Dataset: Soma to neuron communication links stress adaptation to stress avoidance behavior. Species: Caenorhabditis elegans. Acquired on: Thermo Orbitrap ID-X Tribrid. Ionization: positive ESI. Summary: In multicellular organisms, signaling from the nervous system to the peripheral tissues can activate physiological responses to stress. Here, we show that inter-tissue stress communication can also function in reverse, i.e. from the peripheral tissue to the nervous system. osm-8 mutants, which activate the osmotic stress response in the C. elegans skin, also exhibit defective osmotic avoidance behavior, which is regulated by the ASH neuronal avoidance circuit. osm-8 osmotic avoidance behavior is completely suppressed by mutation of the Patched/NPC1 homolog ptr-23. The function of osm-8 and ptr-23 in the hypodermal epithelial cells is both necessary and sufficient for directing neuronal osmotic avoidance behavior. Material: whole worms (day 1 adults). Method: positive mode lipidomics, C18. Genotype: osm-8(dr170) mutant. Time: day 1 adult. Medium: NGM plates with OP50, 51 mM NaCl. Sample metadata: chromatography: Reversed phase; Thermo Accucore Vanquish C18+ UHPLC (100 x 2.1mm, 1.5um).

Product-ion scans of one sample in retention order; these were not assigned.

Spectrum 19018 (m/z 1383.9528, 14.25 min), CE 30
259.730: 22.0
298.032: 17.8
329.099: 18.0
488.747: 19.9
495.268: 47.7
551.332: 73.5
607.388: 100.0
663.450: 95.0

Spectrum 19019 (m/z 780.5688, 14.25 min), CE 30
118.122: 100.0

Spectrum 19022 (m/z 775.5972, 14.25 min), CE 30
184.073: 100.0

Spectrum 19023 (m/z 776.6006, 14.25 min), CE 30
86.096: 3.1
184.073: 100.0
185.077: 11.5

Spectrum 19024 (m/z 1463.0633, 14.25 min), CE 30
184.073: 100.0
371.938: 12.7

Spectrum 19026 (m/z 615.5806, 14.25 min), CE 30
71.499: 83.6
72.787: 80.7
74.899: 84.8
89.059: 88.9
257.661: 100.0
500.439: 93.9

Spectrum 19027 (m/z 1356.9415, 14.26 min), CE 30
163.829: 28.8
184.094: 36.6
495.265: 78.1
551.334: 77.4
607.393: 94.3
663.456: 100.0
1181.784: 38.0

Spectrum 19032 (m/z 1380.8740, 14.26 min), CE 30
577.519: 100.0
577.635: 4.2
578.520: 4.8
600.155: 3.5

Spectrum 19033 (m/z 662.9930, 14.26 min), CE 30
383.141: 3.3
439.203: 22.5
495.265: 100.0
551.328: 62.9
607.391: 25.5

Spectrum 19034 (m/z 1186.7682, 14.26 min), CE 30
257.788: 69.0
380.756: 92.2
837.784: 100.0
1157.254: 83.0

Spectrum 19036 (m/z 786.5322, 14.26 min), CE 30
184.073: 100.0

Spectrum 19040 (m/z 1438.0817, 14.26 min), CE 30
160.892: 14.4
184.073: 100.0
335.091: 16.3
431.428: 20.1
486.291: 15.8
577.522: 22.9
613.642: 17.0
828.404: 18.8

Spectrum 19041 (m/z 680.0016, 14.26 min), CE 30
439.204: 13.9
495.266: 98.3
551.329: 100.0
607.391: 81.4
663.454: 34.3

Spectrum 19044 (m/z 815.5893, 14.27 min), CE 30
145.099: 15.4
152.106: 25.4
153.139: 19.3
184.073: 100.0
185.077: 24.9
306.762: 14.6
373.922: 16.6

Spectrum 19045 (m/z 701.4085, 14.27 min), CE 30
129.851: 22.5
162.969: 23.1
293.362: 26.0
322.725: 26.6
701.417: 100.0

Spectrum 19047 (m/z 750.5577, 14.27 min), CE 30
88.112: 100.0

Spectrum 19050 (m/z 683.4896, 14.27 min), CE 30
86.961: 4.6
140.982: 5.1
169.217: 5.7
343.252: 5.7
440.207: 6.7
441.211: 10.8
442.213: 11.0
496.267: 40.9
497.273: 100.0
498.276: 68.7
529.099: 5.4
552.333: 27.3
553.336: 86.8
554.338: 96.7
608.398: 9.7
609.398: 47.9
610.401: 90.3
665.459: 6.2
666.461: 50.0

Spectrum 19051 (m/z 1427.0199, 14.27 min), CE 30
205.584: 71.3
352.700: 67.5
453.301: 85.3
473.607: 100.0
535.501: 76.9

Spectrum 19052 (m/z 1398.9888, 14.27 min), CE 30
269.109: 99.1
300.345: 100.0
354.231: 82.0
417.398: 82.5

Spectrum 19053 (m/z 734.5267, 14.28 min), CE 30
184.073: 100.0
223.866: 68.8
348.260: 75.7
422.771: 65.8
551.337: 87.5

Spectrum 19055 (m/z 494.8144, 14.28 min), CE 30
57.070: 7.4
61.977: 3.2
327.077: 28.1
383.141: 79.1
439.203: 100.0
439.277: 5.7

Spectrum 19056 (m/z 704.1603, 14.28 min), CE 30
89.059: 71.0
133.085: 100.0
133.419: 80.8
365.553: 78.0
637.692: 73.6

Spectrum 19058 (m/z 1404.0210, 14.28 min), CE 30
317.012: 12.7
570.546: 100.0

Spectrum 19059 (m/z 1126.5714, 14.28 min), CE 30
186.872: 100.0
196.194: 79.6
202.107: 75.1
455.416: 74.0

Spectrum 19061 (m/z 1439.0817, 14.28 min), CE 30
184.073: 100.0
240.215: 14.8
427.731: 15.4
837.945: 14.3

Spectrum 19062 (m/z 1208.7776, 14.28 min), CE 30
135.337: 89.4
209.538: 95.6
589.154: 96.7
1188.810: 100.0

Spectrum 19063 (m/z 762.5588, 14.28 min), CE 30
100.112: 100.0
101.926: 12.2
184.073: 32.8

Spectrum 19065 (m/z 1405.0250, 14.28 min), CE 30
165.126: 28.2
223.088: 25.0
340.323: 39.4
409.887: 27.0
570.552: 100.0
571.550: 37.6
695.671: 30.9

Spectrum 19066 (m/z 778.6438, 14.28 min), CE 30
86.096: 4.1
116.107: 4.1
116.143: 44.2
184.052: 4.1
184.073: 100.0
185.077: 33.5
186.078: 23.7

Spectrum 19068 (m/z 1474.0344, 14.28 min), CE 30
189.548: 85.9
213.194: 76.4
359.407: 86.0
1412.927: 100.0

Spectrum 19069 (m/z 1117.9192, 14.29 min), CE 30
220.192: 94.9
238.892: 95.2
412.398: 93.9
870.675: 100.0

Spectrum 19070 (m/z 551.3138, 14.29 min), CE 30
327.078: 5.7
383.140: 26.9
439.203: 68.1
440.206: 4.3
495.265: 100.0
496.269: 7.8

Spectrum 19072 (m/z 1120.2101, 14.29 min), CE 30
120.105: 97.5
179.467: 93.3
659.201: 100.0
817.510: 90.8

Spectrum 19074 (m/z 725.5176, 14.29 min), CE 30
101.560: 81.9
160.034: 100.0
211.431: 89.4
479.576: 81.8

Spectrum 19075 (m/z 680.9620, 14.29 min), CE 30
439.204: 14.7
440.210: 3.0
495.128: 3.6
495.266: 100.0
495.359: 4.9
496.270: 27.5
551.328: 88.0
552.331: 36.4
607.390: 66.4
608.395: 30.9
663.452: 26.6
664.454: 16.2

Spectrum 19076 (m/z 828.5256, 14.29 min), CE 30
107.845: 58.3
184.074: 100.0
259.025: 60.4
341.923: 66.8
399.947: 65.3

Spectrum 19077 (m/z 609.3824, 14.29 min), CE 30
383.142: 5.0
384.144: 12.1
385.149: 6.4
439.203: 11.9
440.206: 37.7
441.210: 32.5
495.266: 16.2
496.269: 79.0
497.272: 100.0
552.333: 15.3
553.335: 34.1

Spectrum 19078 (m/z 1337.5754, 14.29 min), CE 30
668.975: 94.6
692.592: 97.9
848.053: 85.4
1283.565: 100.0

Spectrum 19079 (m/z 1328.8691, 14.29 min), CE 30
225.983: 6.6
439.204: 21.2
440.208: 22.5
495.265: 89.0
496.269: 100.0
497.273: 53.4
498.276: 11.4
551.327: 58.8
552.330: 82.6
553.334: 49.6
607.396: 34.5
608.393: 58.6
609.395: 42.4
664.457: 16.2
665.461: 17.9
1322.013: 7.8

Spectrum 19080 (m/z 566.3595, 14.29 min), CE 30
137.000: 70.2
201.061: 82.5
270.204: 66.2
320.911: 100.0

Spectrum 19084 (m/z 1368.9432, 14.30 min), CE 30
171.980: 20.3
186.185: 27.1
302.038: 25.2
495.270: 61.0
551.326: 99.5
607.393: 100.0
663.454: 53.3

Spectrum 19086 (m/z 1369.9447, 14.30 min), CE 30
439.204: 7.5
495.266: 52.1
495.357: 3.0
551.222: 4.4
551.329: 89.4
552.327: 3.4
607.391: 100.0
663.453: 73.4
664.461: 3.9

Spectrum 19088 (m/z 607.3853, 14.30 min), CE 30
383.141: 9.7
439.203: 38.4
495.265: 100.0
496.269: 4.9
551.328: 27.7
607.390: 4.1

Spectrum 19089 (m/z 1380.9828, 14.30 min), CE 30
166.918: 5.3
186.131: 5.5
213.037: 5.4
271.763: 5.5
577.519: 100.0
578.529: 12.3
1141.545: 5.9
1212.719: 6.3

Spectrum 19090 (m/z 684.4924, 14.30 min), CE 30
76.160: 100.0
102.128: 7.2
107.909: 7.7
118.653: 6.5
165.552: 7.0
611.403: 10.1

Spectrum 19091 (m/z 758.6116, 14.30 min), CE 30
97.076: 4.0
184.073: 100.0
250.253: 26.7
268.264: 4.4
432.343: 3.2
560.543: 6.3

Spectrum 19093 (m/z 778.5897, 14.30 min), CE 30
86.097: 3.6
116.107: 3.2
116.143: 25.6
184.073: 100.0
185.076: 33.6
186.078: 20.1

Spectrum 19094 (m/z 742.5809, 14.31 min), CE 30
80.049: 14.3
144.811: 6.6
164.009: 8.0
174.124: 6.1
250.253: 14.5
272.297: 7.0
341.092: 6.4
370.120: 6.2
406.137: 6.5
434.383: 6.8
570.547: 22.6
571.550: 100.0
594.291: 7.6
713.010: 8.5

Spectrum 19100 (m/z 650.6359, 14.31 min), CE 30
102.344: 99.6
121.771: 96.3
134.941: 91.4
257.634: 85.8
493.344: 100.0

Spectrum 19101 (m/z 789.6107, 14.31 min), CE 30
124.088: 13.9
127.087: 16.0
184.073: 100.0
185.077: 29.0
186.078: 24.2
280.729: 14.1
393.059: 14.0

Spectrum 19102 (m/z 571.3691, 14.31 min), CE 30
89.059: 100.0
95.086: 36.2
98.010: 34.4
133.086: 45.6

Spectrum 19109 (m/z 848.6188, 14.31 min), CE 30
102.055: 100.0
184.074: 59.4
556.946: 45.9
604.581: 66.3

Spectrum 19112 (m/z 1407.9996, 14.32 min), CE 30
272.279: 72.6
306.001: 76.8
603.540: 100.0
835.565: 85.6

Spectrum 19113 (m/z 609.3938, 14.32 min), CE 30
190.067: 3.1
383.141: 3.6
384.142: 13.9
385.145: 6.3
439.204: 7.6
440.206: 37.5
441.208: 31.7
495.266: 14.5
496.269: 79.9
497.272: 100.0
498.283: 3.0
552.330: 14.5
553.335: 42.0
609.398: 6.3

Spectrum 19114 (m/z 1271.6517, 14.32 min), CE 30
224.447: 97.6
581.693: 100.0

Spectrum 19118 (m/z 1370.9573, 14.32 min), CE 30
439.202: 8.7
495.266: 64.2
495.359: 3.6
496.267: 4.4
551.220: 3.5
551.329: 92.4
552.336: 6.5
607.391: 100.0
608.399: 10.1
663.453: 91.7
664.451: 8.2

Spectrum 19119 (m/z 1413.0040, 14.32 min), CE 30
157.405: 80.3
165.094: 85.4
353.513: 100.0
390.648: 87.3

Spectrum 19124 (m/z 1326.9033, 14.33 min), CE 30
172.030: 9.1
198.960: 8.8
439.202: 15.1
440.206: 15.0
495.266: 98.9
496.269: 43.4
551.327: 78.6
552.329: 43.8
607.392: 59.4
608.394: 37.4
663.437: 17.3
663.572: 43.0
664.558: 18.1
685.436: 100.0
686.437: 61.9

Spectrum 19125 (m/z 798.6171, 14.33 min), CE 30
86.096: 22.5
146.982: 20.1
156.989: 7.2
184.073: 41.1
222.013: 48.8
309.239: 7.3
452.884: 7.5
614.546: 27.6
615.551: 100.0
738.545: 12.2
739.545: 81.8
798.620: 23.1

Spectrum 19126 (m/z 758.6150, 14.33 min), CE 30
184.073: 100.0
185.077: 19.0
239.942: 9.6
250.253: 17.1
266.191: 9.4
318.279: 9.6
393.004: 9.4
561.547: 10.1
